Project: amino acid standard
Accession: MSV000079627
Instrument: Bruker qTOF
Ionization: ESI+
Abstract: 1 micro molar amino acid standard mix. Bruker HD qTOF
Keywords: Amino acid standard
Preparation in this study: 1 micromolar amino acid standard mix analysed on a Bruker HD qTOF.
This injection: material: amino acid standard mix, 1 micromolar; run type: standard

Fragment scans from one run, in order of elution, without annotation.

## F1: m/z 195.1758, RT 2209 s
major [above 25% of base peak]: 121.1032	167.0260	177.1672. moderate [5-25%]: 107.0876	131.0036	135.1191	137.1348	149.0149	163.0424	163.0785	166.9891	167.9760	177.0108	178.1702	181.0114. minor [below 5%]: 113.0981	149.9702	181.9910.

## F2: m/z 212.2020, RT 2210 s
major [above 25% of base peak]: 107.0873	121.1032	133.0883	167.0252	177.1675	195.0199	195.1254. moderate [5-25%]: 109.1036	134.9985	135.1188	137.1349	149.0147	149.0620	153.0097	166.9895	179.0267	181.0062	183.0218.

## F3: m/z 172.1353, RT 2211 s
major [above 25% of base peak]: 109.1029	112.9676	119.0873	126.9469	137.0993	141.0160	144.9501	155.1092	157.9681	158.9658	162.9595. moderate [5-25%]: 111.0836	114.0926	125.0964	134.9996	139.1149	153.0100	155.0739.

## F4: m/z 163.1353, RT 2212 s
major [above 25% of base peak]: 105.0354	117.0718	121.0668	122.0989	129.0564	132.0823	145.0675	147.0468	149.0321. moderate [5-25%]: 111.0459	115.0540	115.0760	120.1049	127.0771	130.0656	131.0206	147.0766	150.0323.

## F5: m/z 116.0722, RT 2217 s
major [above 25% of base peak]: 116.0727. minor [below 5%]: 97.0684	97.0858	98.9908	100.1162	100.9971	114.0052.

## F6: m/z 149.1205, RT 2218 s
major [above 25% of base peak]: 105.0354	116.0729	131.0514	132.1039. moderate [5-25%]: 98.9769	103.0570	105.0718	107.0760	107.0852	114.0946	115.0414	116.9869	121.1032	130.0899	131.0875	132.0549	132.0824	134.9980.

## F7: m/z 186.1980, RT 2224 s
major [above 25% of base peak]: 107.0877	109.1030	123.1191	133.1035	141.0161	151.1145	172.9794. moderate [5-25%]: 105.0715	109.0663	111.0828	114.0929	123.0823	134.1081	141.1398	154.9684	158.9621	159.0277	169.1257.

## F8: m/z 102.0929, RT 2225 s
major [above 25% of base peak]: 102.0936. minor [below 5%]: 100.0760.

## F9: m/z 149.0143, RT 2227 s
major [above 25% of base peak]: 103.0562	105.0353	116.0718	131.0515	132.1043	134.9994. moderate [5-25%]: 105.0715	107.0764	114.0932	115.0409	115.0785	116.9890	117.0618	121.1026	130.0526	131.0225	131.0883	132.0562.

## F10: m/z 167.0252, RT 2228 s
major [above 25% of base peak]: 111.0226	116.9878	134.9987	153.0099. moderate [5-25%]: 105.0357	120.0828	120.9834	138.9934	139.0296	139.0544. minor [below 5%]: 102.9720	121.0188	121.0863	135.0460	149.0213	149.0614	151.0977	167.0253.

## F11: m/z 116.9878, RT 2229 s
major [above 25% of base peak]: 100.0779	100.1139. moderate [5-25%]: 99.0455	101.0610	115.0559. minor [below 5%]: 98.9880	99.0094	100.0528	106.9677	116.9858.

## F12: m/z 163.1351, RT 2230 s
major [above 25% of base peak]: 105.0356	117.0715	121.0665	122.0981	145.0671	147.0458	149.0323. moderate [5-25%]: 115.0531	120.1043	127.0775	129.0571	130.0643	131.0212	132.0821	135.9583	144.0677	147.0760	150.0326.

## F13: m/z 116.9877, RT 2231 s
major [above 25% of base peak]: 100.1140. moderate [5-25%]: 100.0786	101.0614	115.0586. minor [below 5%]: 99.0467	99.0813	102.8858	114.0128	114.0553.

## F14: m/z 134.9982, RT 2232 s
major [above 25% of base peak]: 107.0508	109.0123. moderate [5-25%]: 102.0925	103.0409	103.0951	105.0711	107.0870	108.0835	116.0729	116.9881	117.0737	118.0680	119.0876	120.0824	121.0905	121.9676	133.0314	134.9991.

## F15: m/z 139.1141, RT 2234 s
major [above 25% of base peak]: 121.0417	139.1144. moderate [5-25%]: 121.1032	122.0452. minor [below 5%]: 105.0717	111.0223.

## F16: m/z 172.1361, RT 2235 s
major [above 25% of base peak]: 109.1033	112.9676	126.9462	137.0989	139.1136	141.0160	144.9500	155.1098	157.9684	158.9652. moderate [5-25%]: 111.0809	114.0941	119.0875	125.0976	134.9990	141.0935	153.0086	162.9604.

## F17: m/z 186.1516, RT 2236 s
major [above 25% of base peak]: 105.0719	107.0876	109.1032	123.1191	133.1033	141.0163	141.1407	151.1138	172.9793. moderate [5-25%]: 109.0665	111.0827	134.1062	134.9985	153.0091	154.9678	158.9628	159.0258	169.1249.

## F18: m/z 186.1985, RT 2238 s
major [above 25% of base peak]: 107.0875	109.1029	123.1194	133.1033	141.0164	141.1409	151.1140	172.9796. moderate [5-25%]: 105.0721	109.0673	111.0825	115.1247	129.1403	154.9672	155.1579	158.9618	169.1245	186.1974.

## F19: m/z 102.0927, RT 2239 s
major [above 25% of base peak]: 102.0929. minor [below 5%]: 100.0638.

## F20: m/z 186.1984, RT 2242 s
major [above 25% of base peak]: 107.0875	109.1032	123.1192	133.1035	141.0162	141.1401	151.1142	172.9792. moderate [5-25%]: 105.0717	109.0663	111.0826	115.1251	154.9679	158.9640	159.0275	169.1263	173.1192	186.1972.

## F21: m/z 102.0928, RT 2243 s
major [above 25% of base peak]: 102.0929. minor [below 5%]: 100.0831.

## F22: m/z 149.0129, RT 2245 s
major [above 25% of base peak]: 105.0359	116.0725	131.0514	132.1034. moderate [5-25%]: 103.0555	105.0721	107.0774	113.0609	115.0403	115.0767	116.9879	117.0729	121.1032	130.0526	130.0882	131.0851	133.0658	134.9990.

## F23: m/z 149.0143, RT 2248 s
major [above 25% of base peak]: 103.0552	105.0355	116.0721	116.9879	130.0541	131.0509	132.1043	134.9990. moderate [5-25%]: 102.0566	105.0718	107.0761	113.0616	115.0410	115.0776	117.0766	121.1032	130.0874	131.0871.

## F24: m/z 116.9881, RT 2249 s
major [above 25% of base peak]: 100.0780	100.1133. moderate [5-25%]: 115.0579. minor [below 5%]: 98.0943	99.0469	99.9964	101.0630	101.8927	102.9879.

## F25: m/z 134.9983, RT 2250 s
major [above 25% of base peak]: 107.0511	107.0879	109.0128	134.9999. moderate [5-25%]: 102.0933	103.0417	105.0736	106.0701	108.0025	108.0833	116.0719	116.9874	117.0735	118.0700	120.9828	121.0922	121.9674	133.0302.

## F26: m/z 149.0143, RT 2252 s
major [above 25% of base peak]: 105.0357	116.0729	116.9884	131.0513	131.0871	132.1039	134.9993. moderate [5-25%]: 98.9778	103.0583	105.0725	107.0755	115.0414	117.0575	117.0710	121.0690	121.1041	130.0522	133.0655.

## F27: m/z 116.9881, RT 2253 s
major [above 25% of base peak]: 100.1136. moderate [5-25%]: 100.0779	115.0553. minor [below 5%]: 98.0063	99.0462	99.0679	100.9962	101.0614	115.0027	115.1086.

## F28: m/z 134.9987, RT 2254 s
major [above 25% of base peak]: 107.0516	107.0868	109.0126	116.0737	121.9683	135.0001. moderate [5-25%]: 102.0917	103.0406	105.0707	108.0836	115.0558	116.9888	117.0731	118.0704	119.0851	120.9810	121.0912	133.0309.

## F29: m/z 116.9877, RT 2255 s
major [above 25% of base peak]: 100.0777	100.1139. moderate [5-25%]: 99.0471	115.0567. minor [below 5%]: 98.0731	99.0774	100.9934	101.0597	101.0807	108.0818	114.0053	114.0536.

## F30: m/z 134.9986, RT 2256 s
major [above 25% of base peak]: 107.0506	109.0124. moderate [5-25%]: 102.0925	103.0396	105.0718	106.0716	107.0877	108.0820	115.0576	116.0717	116.9873	117.0748	118.0656	119.0886	121.0912	121.9680	133.0303	134.9991.

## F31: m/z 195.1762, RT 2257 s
major [above 25% of base peak]: 121.1031	149.0148	167.0257	167.9761	177.1672. moderate [5-25%]: 105.9364	107.0874	123.9473	131.0040	137.1345	149.9699	163.0422	163.0776	166.9897	177.0104	178.1708	181.0109	181.9905.

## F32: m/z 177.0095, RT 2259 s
major [above 25% of base peak]: 121.1028	149.0224	163.0480	167.0258. moderate [5-25%]: 100.9602	107.0872	111.0458	115.0781	129.0580	131.0040	131.0876	143.0730	144.0674	145.0380	159.0816	161.0840	162.9617	164.0498.

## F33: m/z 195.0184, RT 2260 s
major [above 25% of base peak]: 121.1033	149.0148	167.0257	167.9763	177.1670	195.0202. moderate [5-25%]: 105.9365	107.0874	123.9473	131.0038	137.1348	149.9694	163.0433	163.0775	166.9894	177.0109	181.0117	181.9906.

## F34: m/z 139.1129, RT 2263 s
major [above 25% of base peak]: 121.0418	139.1142. moderate [5-25%]: 121.1033. minor [below 5%]: 105.0714	122.0455.

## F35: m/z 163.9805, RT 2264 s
major [above 25% of base peak]: 101.0102	105.0347	119.0211	122.0987	129.0576	137.0322	147.0470	147.0797	149.0324	151.0470. moderate [5-25%]: 117.0720	120.1034	121.0668	133.0339	145.0682	150.0317	150.9707	153.9688.

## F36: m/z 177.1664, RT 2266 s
major [above 25% of base peak]: 107.0872	121.1034	129.0571	149.0244	163.0478	167.0260	177.1672. moderate [5-25%]: 109.1037	111.0456	115.0772	131.0038	131.0876	135.1189	143.0724	159.0834	161.0835	162.9610	164.0499.

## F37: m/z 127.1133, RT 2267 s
major [above 25% of base peak]: 109.1030. moderate [5-25%]: 109.0300	109.0753	110.1062	127.1149. minor [below 5%]: 107.0884	111.0461	112.0175.

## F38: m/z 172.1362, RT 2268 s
major [above 25% of base peak]: 109.1034	112.9678	126.9466	137.0987	139.1138	141.0160	144.9503	155.1086	157.9665	158.9666	162.9601. moderate [5-25%]: 107.0871	111.0821	114.0937	119.0879	134.9986	141.0943	153.0098.

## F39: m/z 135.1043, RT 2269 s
major [above 25% of base peak]: 107.0509	109.0129	121.9681. moderate [5-25%]: 103.0416	105.0716	106.0706	107.0866	108.0818	115.0564	116.0731	116.9880	117.0740	118.0715	121.0922	133.0298. minor [below 5%]: 108.0558	119.0841	120.9826.

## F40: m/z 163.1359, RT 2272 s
major [above 25% of base peak]: 105.0351	117.0716	121.0670	122.0981	132.0823	145.0678	149.0323. moderate [5-25%]: 115.0544	115.0763	120.1056	129.0570	130.0660	131.0212	135.9588	147.0480	147.0664	150.0318	153.9689.

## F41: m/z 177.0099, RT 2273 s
major [above 25% of base peak]: 121.1033	149.0238	163.0484	167.0266. moderate [5-25%]: 107.0873	111.0467	115.0775	129.0574	131.0032	131.0878	135.1186	143.0726	144.0682	158.9663	159.0829	161.0848	162.9613	164.0497.

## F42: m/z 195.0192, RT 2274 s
major [above 25% of base peak]: 105.9367	121.1032	149.0147	165.0105	167.0262	167.9760	170.9831	177.1672	179.0268	183.0206	195.0203. moderate [5-25%]: 119.0513	123.9477	131.0041	150.9713	152.9720	166.9892	181.9913.

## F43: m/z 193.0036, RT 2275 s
major [above 25% of base peak]: 119.0510	151.0315	160.9631	161.0321	165.0299	178.9741	179.0268	183.0212. moderate [5-25%]: 111.0456	115.0772	135.1183	143.0726	151.0441	161.0847	164.9883	165.9794	169.0415	193.0045.

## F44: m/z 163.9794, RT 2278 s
major [above 25% of base peak]: 101.0098	119.0213	122.0988	137.0317	149.0327. moderate [5-25%]: 105.0357	115.0405	117.0707	120.1042	121.0660	129.0568	133.0322	135.9590	145.0676	147.0473	147.0716	150.9723	151.0474.

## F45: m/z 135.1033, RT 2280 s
major [above 25% of base peak]: 107.0510	107.0874	109.0121	121.9685. moderate [5-25%]: 102.0924	103.0415	105.0725	106.0700	108.0846	115.0570	116.0718	116.9883	117.0733	118.0682	119.0850	120.9817	121.0900	133.0316.

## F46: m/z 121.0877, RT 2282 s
major [above 25% of base peak]: 103.0562	105.0715	106.0666	107.0749	121.0858. moderate [5-25%]: 102.0935	104.0511	105.0347	118.0661	119.0864. minor [below 5%]: 94.0723	102.0540	102.0671	102.9697	103.0952	104.0726	112.9911	113.0343.

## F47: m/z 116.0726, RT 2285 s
major [above 25% of base peak]: 116.0729. minor [below 5%]: 97.0861	98.0750	99.0423	100.0790	100.9938.

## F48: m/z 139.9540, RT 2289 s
major [above 25% of base peak]: 121.0417	123.0573. moderate [5-25%]: 121.1029	122.0452. minor [below 5%]: 105.0708	122.1062.

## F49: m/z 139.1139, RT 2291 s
major [above 25% of base peak]: 121.0418	139.1143. moderate [5-25%]: 121.1034	122.0451. minor [below 5%]: 105.0718.

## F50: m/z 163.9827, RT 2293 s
major [above 25% of base peak]: 101.0097	105.0360	115.0760	119.0209	122.0985	129.0565	135.9589	136.9556	137.0322	145.0664	147.0463	149.0316	150.9713	151.0466	153.9703	154.9662. moderate [5-25%]: 120.1029	121.0666.

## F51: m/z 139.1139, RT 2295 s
major [above 25% of base peak]: 121.0418	139.1141. moderate [5-25%]: 121.1030	122.0454. minor [below 5%]: 105.0718	122.1057.

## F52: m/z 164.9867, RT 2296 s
major [above 25% of base peak]: 101.0108	119.0213	120.0830	137.0318	150.9719. moderate [5-25%]: 103.0564	119.0873	120.0233	122.0994	133.0328	136.9556	138.0334	147.0473	147.0819	149.0618	149.1191	151.0475	154.9673.

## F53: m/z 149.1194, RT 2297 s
major [above 25% of base peak]: 105.0363	116.0730	131.0512	132.1039. moderate [5-25%]: 103.0556	105.0714	113.0626	114.0940	115.0414	115.0778	116.9872	121.0647	121.1033	130.0513	131.0861	132.0813	133.0667	135.0007.

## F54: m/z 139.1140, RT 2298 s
major [above 25% of base peak]: 121.0418	139.1143. moderate [5-25%]: 121.1036	122.0454. minor [below 5%]: 105.0718.

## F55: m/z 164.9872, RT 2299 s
major [above 25% of base peak]: 101.0104	119.0207	120.0829	137.0318. moderate [5-25%]: 105.0361	119.0886	120.0221	122.0987	131.0524	133.0328	136.9553	138.0341	147.0468	147.0805	149.0632	149.1197	150.9720	151.0468.

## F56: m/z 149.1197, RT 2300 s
major [above 25% of base peak]: 105.0349	131.0516	132.1032	134.9998. moderate [5-25%]: 103.0567	105.0717	107.0745	113.0599	114.0925	115.0411	115.0765	116.0727	116.9876	121.1038	131.0871	132.0641	132.0830	133.0677.

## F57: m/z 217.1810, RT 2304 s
major [above 25% of base peak]: 111.1187. moderate [5-25%]: 111.0467	125.0618	125.0980	129.0711	129.1293	147.0806	149.1346	151.0778	155.0739	169.0900	170.9807	173.0836	175.0315	175.1218	183.1041	184.9831	202.9921.

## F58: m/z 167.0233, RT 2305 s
major [above 25% of base peak]: 111.0223	116.9882	134.9985	153.0097. moderate [5-25%]: 105.0349	120.0831	120.9827	121.0196	121.0865	135.0459	138.9940	139.0289	139.0534	167.0245. minor [below 5%]: 149.0234	149.0620	150.0925	151.0993.

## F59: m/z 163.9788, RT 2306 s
major [above 25% of base peak]: 101.0102	105.0353	115.0432	117.0705	119.0209	120.1045	121.0675	122.0988	129.0569	137.0316	145.0667	147.0466	147.0706	149.0327	150.9709	151.0468	153.9699. moderate [5-25%]: 135.9591.

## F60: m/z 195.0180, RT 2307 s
major [above 25% of base peak]: 121.1032	149.0147	167.0258	167.9757	177.1670	195.0196. moderate [5-25%]: 105.9367	123.9473	131.0040	149.9679	161.0990	162.9624	163.0420	163.0780	166.9886	177.0104	181.0115	181.9903.

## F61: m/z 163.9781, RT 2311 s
major [above 25% of base peak]: 101.0105	105.0350	119.0210	122.0987	129.0563	135.9587	137.0318	147.0461	147.0777	149.0322	150.9715. moderate [5-25%]: 115.0761	117.0721	120.1027	121.0671	145.0670	151.0465	153.9692.

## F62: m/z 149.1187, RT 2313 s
major [above 25% of base peak]: 103.0555	105.0350	116.0733	131.0518	132.1038. moderate [5-25%]: 105.0723	107.0767	113.0626	115.0407	115.0779	117.0599	117.0745	121.1030	131.0877	132.0567	132.0828	133.0683	134.9978.

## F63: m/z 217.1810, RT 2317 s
major [above 25% of base peak]: 111.1185. moderate [5-25%]: 111.0462	125.0612	125.0974	129.0713	129.1295	140.9899	151.0778	155.0723	169.0893	170.9818	173.0844	175.0314	175.1215	183.1050	184.9823	202.9918	203.0249.

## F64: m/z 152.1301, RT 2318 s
major [above 25% of base peak]: 116.9879	120.9827	134.9986	135.1035	137.0321	138.0331	138.9937	139.0291. moderate [5-25%]: 101.0107	102.0112	107.0878	109.0664	117.0923	119.0214	120.0223	120.0462	121.0207	135.0465.

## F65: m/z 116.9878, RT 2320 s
major [above 25% of base peak]: 100.0768	100.1133. moderate [5-25%]: 115.0569. minor [below 5%]: 99.0053	99.0453	99.0801	99.1038	100.9949	101.0624	102.0932.

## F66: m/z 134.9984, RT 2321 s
major [above 25% of base peak]: 107.0509	109.0126	116.0723	117.0739	134.9988. moderate [5-25%]: 102.0919	103.0410	105.0717	106.0734	107.0865	108.0841	116.9886	118.0327	118.0673	119.0873	120.9817	121.9696	133.0304.

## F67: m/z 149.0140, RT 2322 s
major [above 25% of base peak]: 105.0360	116.0731	116.9874	121.1031	131.0521	132.1038	134.9983. moderate [5-25%]: 98.9763	103.0562	105.0734	107.0744	113.0611	115.0413	115.0770	117.0623	121.0651	130.0524	131.0853.

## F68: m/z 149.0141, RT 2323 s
major [above 25% of base peak]: 103.0562	105.0355	116.0729	121.1038	131.0521	132.1041. moderate [5-25%]: 107.0749	113.0599	115.0422	115.0772	116.9860	117.0731	121.0663	130.0529	130.0876	131.0891	132.0810	134.9983.

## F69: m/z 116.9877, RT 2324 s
major [above 25% of base peak]: 100.0783	100.1139. moderate [5-25%]: 99.0457	115.0600. minor [below 5%]: 99.0120	100.9956	101.0594	116.9907.

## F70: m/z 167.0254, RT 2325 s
major [above 25% of base peak]: 111.0225	116.9879	134.9988	138.9936	153.0100. moderate [5-25%]: 105.0349	120.0829	120.9828	121.0861	135.0462	139.0282	139.0537	167.0272. minor [below 5%]: 98.9767	102.9722	121.0188	149.0208	151.0990.

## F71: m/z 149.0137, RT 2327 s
major [above 25% of base peak]: 103.0555	105.0351	116.0723	131.0514	132.1035. moderate [5-25%]: 105.0717	113.0607	114.0947	115.0417	115.0773	116.9881	121.1033	130.0538	130.0881	131.0838	132.0827	133.0655	134.9993.

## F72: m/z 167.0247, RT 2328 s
major [above 25% of base peak]: 111.0222	116.9880	134.9986	138.9940	153.0097. moderate [5-25%]: 105.0355	120.0832	120.9827	121.0179	121.0857	135.0454	139.0283	139.0526	167.0264. minor [below 5%]: 102.9715	149.0222	150.0929	151.0986.

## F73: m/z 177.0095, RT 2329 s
major [above 25% of base peak]: 121.1030	149.0238	163.0482	167.0253. moderate [5-25%]: 107.0871	111.0460	115.0782	129.0567	131.0034	131.0874	141.0940	143.0723	144.0680	145.0369	158.9649	159.0816	161.0847	162.9599.

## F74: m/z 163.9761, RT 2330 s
major [above 25% of base peak]: 101.0105	105.0346	117.0713	119.0211	120.1034	122.0986	129.0565	137.0316	147.0459	147.0769	149.0309	151.0466. moderate [5-25%]: 115.0770	121.0664	145.0673	150.0320	150.9707	153.9697.
